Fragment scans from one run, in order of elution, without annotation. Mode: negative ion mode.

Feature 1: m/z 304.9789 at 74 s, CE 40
58.9039 3
62.9955 3
85.0299 5
144.9059 4
162.9163 9
177.9037 9
178.9114 4
201.0717 26
202.0788 100
203.0868 90
218.9424 5
304.9783 14

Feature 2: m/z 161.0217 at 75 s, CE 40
66.0099 9
115.9211 4
116.9287 100
117.9288 4
118.0167 7
118.9266 8
142.9250 18
145.0274 7
161.0223 19

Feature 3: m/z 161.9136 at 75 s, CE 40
66.0099 2
115.9207 100
117.9285 17
161.9138 16

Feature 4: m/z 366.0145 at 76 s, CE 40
100.9336 37
116.9284 16
134.0477 12
145.9199 3
151.0582 3
182.9383 7
201.0715 37
202.0788 100
203.0871 75
212.9483 5

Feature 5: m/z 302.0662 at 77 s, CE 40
125.8602 4
201.0716 28
202.0565 7
202.0788 100
203.0866 91

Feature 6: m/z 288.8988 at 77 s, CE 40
59.0139 4
60.9594 3
132.0684 3
201.0717 31
202.0788 100
203.0866 88
226.8991 4
229.8857 45
244.9100 21
246.8888 5
259.8452 4
270.8862 4
288.8995 13

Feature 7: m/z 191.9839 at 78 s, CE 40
51.9577 6
53.8978 5
59.0138 100
132.9709 10
176.9608 9
181.1532 5

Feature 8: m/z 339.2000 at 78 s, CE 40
104.8620 3
152.1260 3
172.1477 3
183.0121 45
201.0711 25
202.0788 93
203.0283 3
203.0867 89
339.2003 100

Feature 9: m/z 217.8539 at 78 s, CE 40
55.8933 4
59.0105 3
59.0140 16
60.0177 4
61.9883 3
69.9967 3
78.0877 4
114.9576 13
116.9282 20
117.9287 17
125.8925 6
158.9474 10
171.8862 6
175.9958 4
197.1871 4
200.8515 45
201.0714 26
202.0788 100
203.0871 85
217.8531 33

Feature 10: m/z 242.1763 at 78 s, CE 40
89.0761 4
167.8962 4
201.0714 26
202.0788 99
203.0872 100
225.1504 12
242.1762 34

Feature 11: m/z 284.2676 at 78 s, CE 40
73.0069 3
201.0717 30
202.0788 100
202.1032 5
203.0866 83
284.2677 55

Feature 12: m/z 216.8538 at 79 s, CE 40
59.0138 100
61.9882 2
99.9260 4
116.9285 74
132.9811 3
174.9923 27
199.8272 2
199.8511 87
201.0716 17
202.0788 61
203.0864 57
216.8538 64

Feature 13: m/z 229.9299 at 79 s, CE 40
57.6458 2
65.3657 3
201.0716 25
202.0788 100
203.0867 92

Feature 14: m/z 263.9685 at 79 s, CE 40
58.0877 3
72.9931 8
101.9525 3
102.0612 2
117.9469 5
145.9424 8
175.9528 10
200.2066 3
201.0710 37
202.0788 100
202.1033 4
203.0865 93
203.9479 3
263.9692 3

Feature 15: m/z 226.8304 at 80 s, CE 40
52.9316 3
55.0352 3
99.9258 15
201.0711 30
202.0541 4
202.0788 100
202.1032 4
203.0864 92
226.8303 18

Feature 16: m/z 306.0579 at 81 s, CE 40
61.9884 25
201.0715 33
202.0788 100
203.0871 81
212.7516 3

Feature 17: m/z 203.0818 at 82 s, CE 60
59.0139 100
112.0039 9
201.0714 82

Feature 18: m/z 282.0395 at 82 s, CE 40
53.0574 3
111.0197 4
201.0720 31
202.0788 100
202.1029 3
203.0867 95
244.0657 13
269.7044 3

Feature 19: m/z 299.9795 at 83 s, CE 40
55.0795 4
111.0202 26
169.9535 9
185.9489 29
201.0710 31
202.0788 100
203.0868 81
218.0219 4
299.9797 7

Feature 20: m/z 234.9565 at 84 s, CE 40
59.0138 68
99.9258 13
109.9340 8
117.9503 3
120.9500 3
125.9290 2
131.9728 4
133.0156 15
134.0235 82
135.0312 2
136.9447 3
145.9451 5
172.9564 2
175.9622 3
180.9344 2
191.9498 3
201.0708 3
202.0788 12
203.0866 11
207.9455 6
208.9769 2
234.9563 100

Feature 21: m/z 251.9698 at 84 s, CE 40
134.0233 10
201.0719 10
202.0788 33
203.0866 28
207.9801 100
210.9673 29
220.9630 16
224.9470 4
251.9700 20

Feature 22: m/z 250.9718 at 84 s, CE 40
84.9904 12
96.9606 3
134.0235 23
135.0321 2
191.9581 11
201.0713 15
202.0788 40
203.0868 46
206.9821 100
207.9786 2
209.9692 60
219.9649 47
219.9905 4
223.9492 7
250.9729 21

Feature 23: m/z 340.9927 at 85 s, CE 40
94.0607 4
96.9701 5
97.9318 4
98.9392 43
111.0201 17
114.9342 22
152.9501 5
168.9460 5
180.9451 6
185.0082 6
192.9565 6
201.0723 25
202.0788 100
203.0869 86
210.9558 10
268.8847 4
313.2191 7
322.9825 6

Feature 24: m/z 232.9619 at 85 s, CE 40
79.9573 8
97.9313 9
102.0635 3
107.9394 6
115.9558 5
133.0160 17
134.0235 83
143.9512 5
161.9605 4
170.9608 3
173.9861 6
189.9561 5
190.9883 15
201.0708 28
202.0565 5
202.0788 73
203.0868 73
205.9522 4
206.0639 3
217.9888 21
219.0841 3
232.9623 100

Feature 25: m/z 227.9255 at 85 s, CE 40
92.0247 4
119.9050 3
134.0240 14
135.0098 3
145.9088 12
168.0300 4
201.0707 27
202.0564 6
202.0788 80
203.0866 62
217.9417 3
219.9292 3
227.9258 100

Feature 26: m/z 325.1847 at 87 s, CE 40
112.0406 2
114.1492 2
131.1512 2
183.0123 38
184.0209 5
201.0724 16
202.0788 63
203.0871 60
325.1848 100

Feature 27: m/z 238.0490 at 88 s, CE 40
59.0139 34
60.0175 8
80.9654 3
96.9604 7
112.0407 3
124.0079 3
163.8445 3
195.9829 8
201.0219 3
201.0712 32
202.0788 100
203.0869 88

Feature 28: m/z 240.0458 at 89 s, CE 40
59.0140 6
61.9882 4
72.0057 3
178.8488 3
201.0715 32
202.0542 4
202.0788 100
203.0869 87
224.0276 4

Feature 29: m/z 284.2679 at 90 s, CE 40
59.9488 3
100.9341 3
108.9989 3
142.9444 9
184.8530 3
201.0717 29
202.0788 100
203.0869 88
284.2679 65

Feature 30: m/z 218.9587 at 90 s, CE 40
59.0140 13
115.9551 18
125.9908 3
159.9454 20
174.9692 8
201.0716 40
201.8501 8
202.0788 100
202.1031 3
203.0872 88
205.0159 3
218.9614 4

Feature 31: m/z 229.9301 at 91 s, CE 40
201.0709 28
202.0788 100
203.0868 83
211.7652 3

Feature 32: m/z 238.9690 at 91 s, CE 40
59.0138 77
61.9884 13
74.9909 5
115.9212 7
116.0940 3
116.9287 24
135.9661 3
142.9249 4
176.8951 3
194.9061 13
196.9787 15
201.0710 36
202.0788 100
203.0869 97
207.0422 12
223.0288 14

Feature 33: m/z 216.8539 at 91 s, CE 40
59.0138 100
116.9286 33
132.9819 3
174.9927 27
199.8511 42
201.0716 12
202.0788 41
203.0870 35
216.8539 29

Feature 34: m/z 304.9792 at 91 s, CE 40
85.0298 7
113.9804 3
144.9054 3
162.9159 15
177.9034 6
200.9308 3
201.0718 32
201.9395 2
202.0788 100
203.0868 95
218.9439 4
304.9814 15

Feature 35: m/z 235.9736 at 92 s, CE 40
59.0139 100
60.0172 7
80.9650 4
89.9784 2
116.9286 10
133.9680 6
177.9577 4
194.9818 12
201.0714 7
202.0788 22
203.0870 19

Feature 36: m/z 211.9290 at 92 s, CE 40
54.0062 3
59.0138 22
64.9705 5
78.9654 3
108.9264 8
141.0027 3
149.9195 12
151.8986 6
152.9163 9
167.9290 100
169.9087 46
185.9402 48
187.9193 19
201.0719 24
202.0788 91
203.0867 95

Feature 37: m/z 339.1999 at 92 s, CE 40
104.1050 3
112.9454 2
183.0121 29
201.0708 28
202.0788 100
203.0866 80
339.1997 74

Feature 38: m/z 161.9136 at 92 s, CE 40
61.9882 3
66.0101 5
75.1101 3
115.9209 100
117.9290 24
120.0317 4
143.9255 6
161.9140 19

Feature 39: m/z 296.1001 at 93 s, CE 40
75.9652 3
133.0164 7
150.0421 18
164.0586 5
191.9669 6
201.0715 25
202.0540 3
202.0788 100
203.0526 3
203.0872 89
296.1004 21

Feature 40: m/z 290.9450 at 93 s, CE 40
55.0651 3
56.0462 3
59.0139 3
100.9339 8
116.9286 45
149.0986 3
201.0714 35
202.0788 100
203.0867 93
231.8803 14
246.9053 8
268.2076 3
290.9492 2

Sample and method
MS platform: Thermo Orbitrap Exploris 120
Run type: pooled QC
Run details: material: Colon; chromatography: HILIC; Premier ZHILIC column (2.1 × 100 mm, 1.7 μm)
Data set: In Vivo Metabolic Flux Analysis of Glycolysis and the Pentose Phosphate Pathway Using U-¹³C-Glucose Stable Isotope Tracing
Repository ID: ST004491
